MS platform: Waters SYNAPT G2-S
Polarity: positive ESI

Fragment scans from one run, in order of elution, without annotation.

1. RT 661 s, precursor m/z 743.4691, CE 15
m/z (Th): 383.736, 476.676, 520.063, 565.550, 578.191, 617.915, 689.818, 733.786, 733.803, 743.469
rel. int.: 376, 383, 385, 376, 389, 531, 380, 428, 483, 999

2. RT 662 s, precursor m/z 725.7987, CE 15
m/z (Th): 328.712, 557.943, 560.916, 576.361, 650.868, 658.480, 672.422, 694.764, 711.848, 713.935
rel. int.: 757, 827, 910, 999, 814, 693, 840, 827, 738, 827

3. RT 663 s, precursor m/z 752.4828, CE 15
m/z (Th): 606.836, 708.573, 709.917, 711.927, 720.159, 721.646, 731.461, 740.677, 741.270, 752.480
rel. int.: 242, 207, 260, 250, 239, 215, 208, 310, 229, 999

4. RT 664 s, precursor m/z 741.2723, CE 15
m/z (Th): 373.220, 523.735, 592.080, 625.256, 686.817, 688.925, 700.432, 711.861, 729.070, 741.268
rel. int.: 331, 250, 294, 427, 281, 440, 356, 360, 266, 999

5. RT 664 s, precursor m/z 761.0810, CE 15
m/z (Th): 184.071, 633.792, 723.855, 733.549, 738.558, 739.924, 742.566, 747.458, 756.972, 761.072
rel. int.: 511, 511, 397, 500, 416, 746, 602, 627, 410, 999

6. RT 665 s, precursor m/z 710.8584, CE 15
m/z (Th): 432.271, 600.886, 617.373, 636.702, 664.428, 674.533, 697.443, 699.763, 704.419, 706.407
rel. int.: 704, 957, 957, 999, 704, 872, 848, 969, 867, 710

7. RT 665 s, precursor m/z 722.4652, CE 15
m/z (Th): 476.306, 531.513, 677.072, 687.919, 711.472, 711.652, 711.950, 714.456, 720.863, 722.467
rel. int.: 498, 519, 539, 710, 999, 543, 720, 593, 579, 711

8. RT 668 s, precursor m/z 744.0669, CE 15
m/z (Th): 89.061, 616.470, 671.442, 675.936, 711.653, 719.545, 721.880, 733.130, 744.062, 744.076
rel. int.: 537, 665, 437, 652, 447, 482, 447, 553, 999, 583

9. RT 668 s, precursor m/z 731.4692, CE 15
m/z (Th): 475.293, 693.769, 701.934, 703.040, 713.854, 714.433, 720.867, 721.785, 729.960, 731.468
rel. int.: 570, 534, 606, 530, 523, 846, 517, 523, 527, 999

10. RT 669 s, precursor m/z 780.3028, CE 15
m/z (Th): 597.482, 598.487, 600.231, 722.483, 731.446, 767.075, 775.147, 778.256, 778.633, 780.297
rel. int.: 963, 487, 640, 455, 999, 404, 401, 617, 544, 792

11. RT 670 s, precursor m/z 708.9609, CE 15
m/z (Th): 89.060, 583.852, 609.208, 617.042, 623.370, 666.407, 667.068, 690.546, 701.577, 707.163
rel. int.: 999, 502, 527, 482, 527, 615, 507, 580, 841, 635

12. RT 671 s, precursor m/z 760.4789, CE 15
m/z (Th): 184.073, 639.274, 645.889, 702.501, 736.221, 736.283, 749.475, 750.465, 755.552, 760.480
rel. int.: 650, 152, 134, 161, 135, 187, 155, 160, 185, 999

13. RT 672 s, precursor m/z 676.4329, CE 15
m/z (Th): 89.061, 543.005, 552.664, 638.575, 643.545, 650.576, 655.244, 661.418, 666.021, 671.025
rel. int.: 929, 723, 771, 999, 799, 936, 943, 751, 872, 854

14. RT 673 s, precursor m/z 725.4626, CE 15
m/z (Th): 558.903, 574.353, 603.611, 609.972, 682.236, 691.439, 706.631, 713.250, 714.654, 715.118
rel. int.: 650, 798, 999, 611, 563, 537, 707, 733, 663, 563

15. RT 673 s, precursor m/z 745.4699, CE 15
m/z (Th): 215.146, 317.196, 511.308, 641.775, 707.105, 710.690, 714.455, 734.205, 743.891, 745.476
rel. int.: 375, 387, 419, 399, 419, 428, 381, 408, 457, 999

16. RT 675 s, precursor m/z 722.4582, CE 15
m/z (Th): 588.616, 618.395, 673.104, 679.658, 689.637, 692.412, 711.281, 715.424, 720.626, 722.452
rel. int.: 556, 999, 762, 806, 560, 594, 754, 614, 633, 814

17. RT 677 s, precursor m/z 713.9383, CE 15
m/z (Th): 333.708, 438.066, 551.836, 592.034, 594.967, 682.441, 687.090, 690.435, 697.429, 701.931
rel. int.: 518, 648, 709, 681, 909, 538, 725, 999, 799, 600

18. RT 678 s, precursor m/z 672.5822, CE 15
m/z (Th): 224.894, 377.905, 434.276, 541.336, 553.691, 561.987, 632.877, 663.564, 669.672, 672.582
rel. int.: 999, 485, 892, 485, 598, 525, 547, 502, 496, 547

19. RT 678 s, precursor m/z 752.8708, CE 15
m/z (Th): 454.283, 533.661, 646.406, 701.577, 729.441, 738.635, 741.654, 742.134, 743.136, 752.876
rel. int.: 464, 552, 474, 879, 454, 515, 427, 518, 460, 999

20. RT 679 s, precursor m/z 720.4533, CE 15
m/z (Th): 89.061, 469.296, 531.070, 563.716, 688.442, 700.937, 707.014, 711.520, 713.439, 718.780
rel. int.: 999, 575, 580, 569, 676, 767, 634, 612, 618, 836

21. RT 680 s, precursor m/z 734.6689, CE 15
m/z (Th): 563.355, 610.379, 653.534, 688.450, 700.237, 703.665, 712.940, 714.268, 726.281, 734.659
rel. int.: 440, 402, 651, 565, 808, 465, 422, 482, 518, 999

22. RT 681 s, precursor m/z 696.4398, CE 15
m/z (Th): 396.477, 436.875, 445.278, 552.666, 574.482, 631.644, 654.634, 672.665, 688.051, 694.448
rel. int.: 855, 812, 805, 999, 970, 949, 892, 957, 798, 841

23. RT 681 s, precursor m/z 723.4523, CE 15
m/z (Th): 510.379, 641.270, 645.810, 671.625, 697.149, 707.938, 712.108, 712.781, 723.446, 723.459
rel. int.: 122, 106, 100, 110, 101, 113, 100, 131, 499, 999

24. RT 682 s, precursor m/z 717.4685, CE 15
m/z (Th): 594.078, 667.401, 685.084, 687.136, 694.107, 704.604, 704.765, 707.589, 707.694, 717.458
rel. int.: 526, 456, 557, 645, 463, 617, 828, 705, 999, 602

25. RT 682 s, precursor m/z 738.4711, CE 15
m/z (Th): 360.224, 596.167, 614.983, 705.648, 711.764, 715.327, 716.437, 725.945, 726.457, 738.467
rel. int.: 290, 308, 301, 310, 308, 350, 301, 355, 325, 999

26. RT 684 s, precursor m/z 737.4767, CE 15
m/z (Th): 133.086, 483.985, 698.182, 709.733, 714.448, 723.648, 726.339, 733.875, 734.064, 737.468
rel. int.: 781, 737, 802, 764, 841, 999, 879, 732, 753, 927

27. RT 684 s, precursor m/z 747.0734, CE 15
m/z (Th): 486.908, 641.111, 658.366, 700.727, 716.443, 723.609, 735.633, 737.016, 741.336, 747.079
rel. int.: 656, 501, 375, 445, 480, 592, 449, 627, 999, 812

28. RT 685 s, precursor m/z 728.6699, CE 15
m/z (Th): 491.789, 682.971, 685.195, 687.360, 689.604, 701.845, 703.766, 718.456, 719.975, 726.854
rel. int.: 616, 767, 814, 790, 686, 674, 662, 936, 785, 999

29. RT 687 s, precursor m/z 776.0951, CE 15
m/z (Th): 421.919, 595.871, 684.630, 735.790, 738.958, 741.563, 743.479, 764.283, 765.474, 776.087
rel. int.: 495, 535, 492, 379, 400, 464, 412, 436, 596, 999

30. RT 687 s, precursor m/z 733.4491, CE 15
m/z (Th): 478.685, 490.891, 511.309, 711.946, 715.607, 718.017, 721.384, 725.782, 731.524, 733.453
rel. int.: 629, 650, 671, 624, 806, 619, 722, 813, 619, 999
